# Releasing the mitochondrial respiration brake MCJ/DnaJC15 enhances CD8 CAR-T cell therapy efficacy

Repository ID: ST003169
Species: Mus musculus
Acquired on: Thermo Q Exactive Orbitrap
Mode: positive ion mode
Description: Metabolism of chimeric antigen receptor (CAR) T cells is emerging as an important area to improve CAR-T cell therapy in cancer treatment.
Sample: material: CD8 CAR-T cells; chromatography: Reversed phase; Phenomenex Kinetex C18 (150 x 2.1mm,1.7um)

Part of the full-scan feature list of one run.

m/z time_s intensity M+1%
147.023 35 2.4e6 -
481.891 35 1.5e6 -
284.972 35 6.4e6 -
331.448 35 4.8e6 -
326.456 35 3.9e6 -
322.443 35 2.8e6 -
204.045 35 2.3e6 -
273.966 35 2.3e6 -
97.008 35 1.9e6 -
132.012 35 1.6e6 -
363.927 35 1.6e6 -
314.948 35 1.6e6 -
130.008 36 2.4e8 -
143.040 36 1.9e8 5
116.976 36 1.3e7 -
231.979 36 8.7e6 -
308.446 36 5.1e6 -
340.454 36 4.5e6 -
303.453 36 3.6e6 -
340.925 36 2.7e6 -
356.446 36 2.3e6 -
393.917 36 2.1e6 -
333.443 36 1.9e6 -
326.927 36 1.7e6 -
596.905 36 1.6e6 -
305.956 36 1.6e6 -
451.901 36 1.3e6 -
270.974 36 9.2e6 -
347.440 36 5.6e6 -
444.915 36 5.2e6 -
229.477 36 4.5e6 -
405.425 36 3.4e6 -
250.461 36 2.6e6 -
200.033 36 2.5e6 -
278.456 36 2.1e6 -
162.045 36 2.0e6 -
379.920 36 1.9e6 -
268.966 36 1.9e6 -
200.766 36 1.7e6 -
504.894 36 1.7e6 -
370.443 36 1.5e6 -
423.906 36 1.5e6 -
324.933 36 1.5e6 -
446.909 36 1.5e6 -
414.901 36 1.5e6 -
121.008 36 1.4e6 -
488.901 36 1.3e6 -
358.949 36 1.3e6 -
159.006 36 5.4e7 2
172.018 36 2.9e7 5
125.003 36 1.5e7 -
264.459 36 9.5e6 -
434.930 36 8.8e6 -
384.936 36 8.6e6 8
317.451 36 6.5e6 -
490.920 36 5.2e6 -
361.438 36 5.0e6 -
300.951 36 4.6e6 -
217.982 36 4.3e6 -
319.940 36 3.6e6 -
294.448 36 3.5e6 -
296.938 36 3.4e6 -
234.469 36 3.2e6 -
255.453 36 2.9e6 -
314.961 36 2.8e6 -
263.988 36 2.4e6 -
437.904 36 2.2e6 -
400.433 36 2.1e6 -
268.472 36 2.1e6 -
349.930 36 2.0e6 -
312.459 36 1.9e6 -
384.912 36 1.9e6 -
379.957 36 1.9e6 -
382.422 36 1.9e6 -
287.461 36 1.8e6 -
474.904 36 1.8e6 -
522.905 36 1.8e6 -
266.948 36 1.8e6 -
406.936 36 1.8e6 -
255.924 36 1.7e6 -
88.981 36 1.7e6 -
435.415 36 1.7e6 -
144.037 36 1.6e6 -
149.014 36 1.6e6 -
162.034 36 1.6e6 -
282.940 36 1.5e6 -
384.441 36 1.5e6 -
273.935 36 1.4e6 -
442.896 36 1.4e6 -
485.941 36 1.3e6 -
527.897 36 1.3e6 -
158.003 36 1.3e9 4
130.008 36 2.6e8 3
143.040 36 2.0e8 -
176.013 36 1.3e8 4
120.024 36 1.2e8 2
102.013 36 5.0e7 2
328.946 36 2.8e7 4
116.976 36 1.4e7 -
402.946 36 9.9e6 7
259.466 36 7.2e6 -
134.987 36 6.4e6 -
338.435 36 4.3e6 -
226.987 36 3.9e6 -
352.433 36 3.3e6 -
366.430 36 3.3e6 -
160.055 36 2.9e6 -
354.922 36 2.8e6 -
407.952 36 2.7e6 -
152.998 36 2.5e6 -
568.910 36 2.4e6 -
396.420 36 2.2e6 -
388.925 36 1.9e6 -
370.914 36 1.8e6 -
428.899 36 1.7e6 -
407.915 36 1.7e6 -
402.922 36 1.7e6 -
460.906 36 1.5e6 -
499.902 36 1.4e6 -
206.474 36 1.4e6 -
222.961 37 1.2e8 4
148.019 37 8.0e7 3
199.029 37 3.5e7 -
356.941 37 2.5e7 6
273.464 37 1.7e7 6
462.925 37 1.6e7 -
144.024 37 4.9e6 -
338.930 37 4.7e6 -
161.050 37 4.1e6 -
261.969 37 3.8e6 -
425.962 37 3.7e6 -
240.972 37 3.7e6 -
398.909 37 3.0e6 -
163.018 37 2.1e6 -
236.977 37 1.9e6 -
421.912 37 1.9e6 -
414.430 37 1.8e6 -
293.977 37 1.7e6 -
187.992 37 1.6e6 -
203.086 37 1.5e6 -
211.466 37 1.5e6 -
377.430 37 1.4e6 -
305.943 37 1.4e6 -
324.438 37 1.3e6 -
469.912 37 1.3e6 -
250.956 37 6.5e7 4
106.992 37 4.5e7 -
194.966 37 3.7e7 2
220.472 37 9.2e6 -
274.932 37 7.8e6 -
302.927 37 6.5e6 -
196.998 37 6.4e6 -
150.521 37 5.1e6 -
310.935 37 4.9e6 -
202.078 37 4.4e6 13
209.974 37 4.3e6 -
181.979 37 3.3e6 -
275.966 37 3.2e6 -
416.920 37 3.2e6 -
190.029 37 2.8e6 -
78.997 37 2.8e6 -
299.449 37 2.0e6 -
73.532 37 1.8e6 -
246.937 37 1.8e6 -
310.957 37 1.7e6 -
232.481 37 1.6e6 -
235.993 37 1.6e6 -
532.889 37 1.6e6 -
229.490 37 1.5e6 -
243.968 37 1.4e6 -
193.029 37 1.3e6 -
331.919 37 1.3e6 -
377.925 37 1.3e6 -
351.962 37 1.3e6 -
90.526 37 9.4e6 -
145.035 37 7.8e6 -
81.521 37 7.5e6 -
132.004 37 5.8e6 -
199.990 37 4.5e6 -
82.537 37 4.3e6 -
125.986 37 4.2e6 -
70.013 37 4.0e6 -
173.030 37 3.0e6 -
213.978 37 2.5e6 -
227.985 37 2.5e6 -
79.018 37 2.2e6 -
122.019 37 1.8e6 -
151.035 37 1.6e6 -
94.045 37 1.5e6 -
167.013 37 1.4e6 -
330.941 37 1.4e6 -
334.431 37 1.4e6 -
204.973 37 1.3e6 -
540.915 37 1.3e6 -
231.971 37 1.8e6 -
224.956 38 1.2e7 -
284.935 38 5.8e6 -
256.941 38 2.7e6 -
378.922 38 1.9e6 -
196.961 38 2.7e7 -
168.966 38 8.4e6 -
332.936 38 4.2e6 -
304.941 38 3.9e6 -
352.923 38 2.7e6 -
468.911 38 2.2e6 -
508.904 38 1.4e6 -
264.949 38 1.4e6 -
362.926 38 1.1e7 -
430.914 38 8.9e6 6
498.901 38 5.1e6 -
566.889 38 4.0e6 -
634.876 38 2.7e6 -
702.864 38 1.9e6 -
226.951 39 5.5e7 3
158.964 39 1.4e7 -
175.119 39 8.1e6 7
420.885 39 6.5e6 -
352.898 39 6.2e6 -
294.939 39 4.9e6 -
242.925 39 4.9e6 -
488.873 39 4.8e6 -
556.860 39 3.5e6 -
624.848 39 3.0e6 -
425.215 39 2.1e6 -
692.835 39 2.0e6 -
354.895 39 1.9e6 -
164.930 39 1.8e6 -
422.882 39 1.8e6 -
614.819 39 1.5e6 -
490.869 39 1.4e6 -
760.823 39 1.4e6 -
682.806 39 1.3e6 -
216.923 39 2.0e7 2
351.057 39 7.0e6 -
419.045 39 4.0e6 -
410.856 39 2.4e6 -
232.897 39 2.3e6 -
219.083 39 2.2e6 -
478.844 39 1.8e6 -
487.032 39 1.8e6 -
546.831 39 1.7e6 -
342.869 39 1.6e6 -
284.910 39 1.5e6 -
412.853 39 1.5e6 -
283.070 39 2.1e7 9
80.948 39 4.3e6 -
299.044 39 3.4e6 -
206.894 39 2.1e6 -
409.016 39 1.7e6 -
82.945 39 1.3e6 -
164.128 39 1.4e7 7
280.092 39 3.6e6 -
341.029 39 3.2e6 8
191.040 39 1.7e6 -
398.987 39 1.6e6 -
239.106 40 8.1e7 8
261.088 40 3.9e7 8
477.205 40 1.4e7 16
203.053 40 6.4e6 6
277.062 40 5.8e6 8
169.058 40 2.2e6 5
90.055 40 1.8e6 -
262.077 40 1.5e6 -
521.169 40 1.5e6 15
218.114 40 1.5e7 8
104.107 40 1.2e7 5
499.187 40 9.1e6 17
240.096 40 9.0e6 -
298.154 40 4.6e6 -
207.985 40 3.1e6 4
198.001 40 2.4e6 -
478.194 40 1.5e6 -
147.076 40 1.0e7 5
162.112 40 4.0e6 7
114.066 40 3.1e6 4
130.050 40 2.8e6 -
257.968 40 2.2e6 -
184.073 40 2.0e6 4
134.045 40 1.5e6 4
118.086 40 6.3e6 5
98.984 40 5.7e6 -
148.060 40 4.7e6 5
352.165 40 2.5e6 12
456.212 40 2.1e6 17
126.022 40 1.5e6 -
116.071 41 4.9e6 -
132.077 41 3.5e6 4
354.169 41 1.5e6 12
403.233 41 2.2e6 20
98.984 41 6.6e6 -
116.071 42 7.9e6 6
98.984 43 4.9e6 -
98.512 46 1.3e6 -
98.984 47 1.4e6 -
118.086 47 2.2e6 5
98.512 48 2.5e6 -
90.526 48 1.8e6 -
158.003 50 1.0e7 4
176.013 50 1.3e6 -
98.512 50 3.2e6 -
90.526 50 2.6e6 -
81.521 50 2.1e6 -
89.507 52 3.3e6 -
98.512 52 3.4e6 -
90.526 53 2.7e6 -
204.123 53 5.7e6 10
81.521 53 2.2e6 -
89.507 53 3.2e6 -
102.128 53 1.3e6 10
308.091 54 2.8e7 11
89.507 54 3.2e6 -
307.083 54 2.7e7 28
150.058 54 1.3e7 5
170.081 54 3.6e6 -
90.526 54 2.9e6 -
123.055 54 2.3e6 7
133.032 54 1.5e6 -
176.030 54 1.4e6 10
182.081 54 1.2e7 10
205.029 54 2.3e6 -
165.055 54 2.3e6 11
314.100 54 1.9e6 -
202.029 54 1.3e6 -
174.034 54 1.3e6 -
89.507 56 3.5e6 -
132.102 57 6.9e6 1
89.507 57 3.9e6 -
86.097 57 2.8e6 6
132.102 58 2.6e7 0
133.105 58 1.7e6 2
132.102 58 2.4e7 0
86.097 58 4.3e6 4
158.961 59 2.9e6 -
89.507 60 3.9e6 -
98.512 61 3.4e6 -
132.102 61 2.8e7 0
86.097 61 4.1e6 4
133.105 61 1.9e6 2
110.020 63 1.5e6 -
98.512 64 4.0e6 1
90.526 64 3.2e6 -
81.521 64 2.8e6 -
90.526 65 3.3e6 -
110.020 66 1.7e6 -
81.521 66 2.5e6 -
173.078 66 2.3e6 6
89.507 66 4.3e6 -
98.512 66 3.9e6 -
98.512 67 3.9e6 -
90.526 68 3.3e6 -
89.507 68 4.1e6 -
110.020 69 1.7e6 -
98.512 70 4.0e6 -
89.507 70 4.0e6 -
90.526 70 3.3e6 -
81.521 71 2.7e6 -
81.521 71 2.6e6 -
89.507 72 4.1e6 -
90.526 72 3.2e6 -
89.507 73 4.1e6 -
110.020 74 1.6e6 -
89.507 74 4.2e6 -
98.512 75 3.7e6 -
81.521 75 2.7e6 -
90.526 76 3.1e6 -
90.526 76 3.3e6 -
98.512 77 4.0e6 -
90.526 78 3.4e6 -
89.507 78 4.1e6 -
89.507 80 4.0e6 -
98.512 80 3.8e6 -
81.521 81 2.8e6 -
110.020 81 1.5e6 -
89.507 81 4.2e6 -
110.020 83 1.5e6 -
89.507 83 4.0e6 -
98.512 84 3.9e6 -
158.961 84 2.7e6 -
110.020 84 1.5e6 -
166.086 85 7.8e6 10
90.526 85 3.4e6 -
89.507 86 3.6e6 -
90.526 87 3.3e6 -
98.512 88 3.1e6 -
81.521 88 2.6e6 -
89.507 89 3.1e6 -
98.512 89 2.7e6 -
81.521 90 2.4e6 -
81.521 91 2.6e6 -
98.512 93 2.1e6 -
81.521 94 2.4e6 -
98.512 94 1.9e6 -
90.526 95 2.9e6 -
90.526 96 2.6e6 -
98.512 96 1.8e6 -
81.521 97 2.1e6 -
89.507 97 2.0e6 -
89.507 99 1.7e6 -
90.526 100 2.6e6 -
89.507 100 1.7e6 -
